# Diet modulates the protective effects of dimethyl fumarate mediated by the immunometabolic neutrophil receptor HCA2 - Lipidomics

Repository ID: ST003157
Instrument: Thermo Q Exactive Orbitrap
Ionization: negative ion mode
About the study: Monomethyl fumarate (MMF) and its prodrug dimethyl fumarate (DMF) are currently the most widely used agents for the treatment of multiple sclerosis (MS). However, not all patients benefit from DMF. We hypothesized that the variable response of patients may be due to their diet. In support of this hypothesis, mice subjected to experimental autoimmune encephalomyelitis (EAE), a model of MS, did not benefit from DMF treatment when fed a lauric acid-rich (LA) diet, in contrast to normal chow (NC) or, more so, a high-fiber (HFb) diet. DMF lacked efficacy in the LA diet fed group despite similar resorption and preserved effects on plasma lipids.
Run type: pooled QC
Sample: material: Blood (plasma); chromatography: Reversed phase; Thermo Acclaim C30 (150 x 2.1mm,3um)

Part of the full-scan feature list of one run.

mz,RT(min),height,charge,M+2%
615.9458,3.83,6.5e4,-,-
684.0326,3.83,5.4e4,-,-
535.4012,3.83,5.1e4,-,-
618.3789,3.83,3.6e4,1,-
365.2371,3.83,3.1e4,-,-
694.4318,3.85,1.0e5,1,-
634.4103,3.85,4.5e4,1,-
520.9108,3.85,3.8e4,-,-
852.2338,3.85,3.7e4,-,-
862.2625,3.88,5.8e4,1,-
378.1538,3.88,3.4e4,-,-
588.8986,3.91,4.0e4,-,-
1161.2937,3.94,4.9e4,-,-
1003.3345,3.96,2.4e5,1,-
1567.6397,3.96,8.9e4,-,-
872.2504,3.96,7.1e4,-,-
1489.6211,3.96,6.2e4,-,-
1887.0358,3.98,3.8e5,1,53
1285.6577,3.98,3.0e5,1,57
361.1630,3.98,2.1e5,1,-
1499.6511,3.98,2.0e5,1,-
1176.6983,3.98,1.8e5,1,-
694.3084,3.98,1.7e5,1,-
1173.7293,3.98,1.7e5,-,-
1353.6457,3.98,1.7e5,1,-
2023.0053,3.98,1.6e5,1,-
612.3882,3.98,1.6e5,-,-
650.3656,3.98,1.6e5,-,-
1071.3212,3.98,1.5e5,-,-
293.1756,3.98,1.4e5,-,-
1312.6732,3.98,1.4e5,1,-
1025.3154,3.98,1.4e5,1,-
353.2482,3.98,1.2e5,-,-
909.3045,3.98,1.1e5,-,-
1378.6931,3.98,1.1e5,-,-
1289.6691,3.98,1.1e5,1,-
1137.5249,3.98,1.0e5,-,-
1380.6615,3.98,9.5e4,1,-
1768.0486,3.98,9.5e4,-,-
958.3340,3.98,9.2e4,-,-
